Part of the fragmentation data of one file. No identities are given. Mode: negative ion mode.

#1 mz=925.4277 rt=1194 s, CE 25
m/z 383.1537 (I 1.00)

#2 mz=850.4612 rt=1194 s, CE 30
m/z 75.0086 (I 0.03)
m/z 113.0243 (I 0.04)
m/z 525.2708 (I 0.02)
m/z 541.2658 (I 1.00)
m/z 551.2865 (I 0.02)

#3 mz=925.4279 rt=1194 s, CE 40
m/z 96.9600 (I 0.39)
m/z 383.1538 (I 1.00)

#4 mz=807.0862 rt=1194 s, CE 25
m/z 187.0054 (I 1.00)
m/z 188.0090 (I 0.06)
m/z 189.0011 (I 0.04)
m/z 397.0020 (I 0.96)
m/z 398.0051 (I 0.10)
m/z 521.0241 (I 0.03)
m/z 522.0273 (I 0.02)

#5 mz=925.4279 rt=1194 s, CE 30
m/z 96.9600 (I 0.03)
m/z 383.1537 (I 1.00)

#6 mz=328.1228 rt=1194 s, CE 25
m/z 124.0067 (I 0.02)
m/z 328.1222 (I 1.00)

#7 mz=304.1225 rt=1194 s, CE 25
m/z 113.0237 (I 0.01)
m/z 124.0067 (I 0.01)
m/z 174.9554 (I 0.01)
m/z 199.1333 (I 0.01)
m/z 225.0763 (I 0.01)
m/z 243.1001 (I 0.01)
m/z 261.1108 (I 0.01)
m/z 304.1221 (I 1.00)

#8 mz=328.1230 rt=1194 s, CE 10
m/z 327.1447 (I 0.01)
m/z 327.1804 (I 0.01)
m/z 327.2175 (I 0.01)
m/z 328.0861 (I 0.02)
m/z 328.1224 (I 1.00)

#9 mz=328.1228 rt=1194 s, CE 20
m/z 327.1446 (I 0.01)
m/z 327.2175 (I 0.01)
m/z 328.0859 (I 0.02)
m/z 328.1222 (I 1.00)

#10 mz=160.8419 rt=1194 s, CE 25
m/z 73.0291 (I 0.01)
m/z 125.8728 (I 0.01)
m/z 141.8677 (I 0.01)
m/z 159.0447 (I 0.01)
m/z 160.8418 (I 1.00)

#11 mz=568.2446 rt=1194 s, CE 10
m/z 392.2115 (I 0.02)
m/z 568.2436 (I 1.00)

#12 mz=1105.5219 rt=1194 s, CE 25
m/z 113.0243 (I 0.02)
m/z 197.0068 (I 0.19)
m/z 383.1537 (I 0.21)
m/z 384.1572 (I 0.07)
m/z 481.2445 (I 0.04)
m/z 501.2108 (I 0.04)
m/z 503.2265 (I 0.43)
m/z 521.2365 (I 0.08)
m/z 533.2371 (I 0.96)
m/z 541.2657 (I 1.00)
m/z 545.2370 (I 0.14)
m/z 563.2494 (I 0.11)

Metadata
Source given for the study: Homo sapiens
Title: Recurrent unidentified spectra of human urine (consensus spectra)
